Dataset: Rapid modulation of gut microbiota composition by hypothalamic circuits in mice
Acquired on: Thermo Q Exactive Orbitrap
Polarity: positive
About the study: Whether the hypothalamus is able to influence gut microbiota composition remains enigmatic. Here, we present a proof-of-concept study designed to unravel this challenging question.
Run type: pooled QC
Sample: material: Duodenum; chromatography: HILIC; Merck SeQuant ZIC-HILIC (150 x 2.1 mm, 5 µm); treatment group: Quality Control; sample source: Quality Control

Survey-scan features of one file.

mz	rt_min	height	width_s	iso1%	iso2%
174.112	9.46	7.7e4	19	-	-
96.057	9.46	7.4e4	71	-	-
155.081	9.46	7.2e4	74	-	-
186.981	9.46	6.1e4	19	-	-
151.087	9.46	3.9e4	26	-	-
74.060	9.51	5.4e5	26	-	-
144.065	9.51	4.8e5	16	-	-
377.185	9.51	4.5e5	16	-	-
397.244	9.51	2.4e5	26	-	-
599.389	9.51	1.5e5	26	-	-
417.234	9.51	1.5e5	26	-	-
346.197	9.51	9.9e4	19	-	-
152.082	9.51	5.8e4	39	-	-
295.128	9.56	5.9e5	13	11	-
67.042	9.56	5.9e5	13	-	-
456.281	9.56	5.1e5	13	-	-
129.102	9.56	4.0e5	19	-	-
330.202	9.56	2.7e5	32	-	-
300.200	9.56	1.3e5	32	-	-
543.313	9.56	1.2e5	19	-	-
190.107	9.56	1.2e5	23	-	-
460.276	9.56	1.1e5	48	-	-
338.170	9.56	9.1e4	23	-	-
168.123	9.56	7.4e4	42	-	-
294.154	9.56	7.1e4	29	-	-
424.263	9.56	7.1e4	22	-	-
141.958	9.56	6.0e4	35	-	-
502.498	9.56	5.9e4	51	-	-
178.123	9.56	4.9e4	55	-	-
114.062	9.56	4.8e4	39	-	-
387.223	9.62	7.9e5	16	11	-
123.102	9.62	7.8e5	10	-	-
176.164	9.62	5.4e5	13	-	-
247.129	9.62	4.7e5	19	-	-
136.043	9.62	4.6e5	10	-	-
159.113	9.62	4.4e5	13	-	-
126.104	9.62	4.1e5	10	-	-
125.106	9.62	3.0e5	13	-	-
66.034	9.62	3.0e5	122	-	-
416.250	9.62	2.3e5	19	-	-
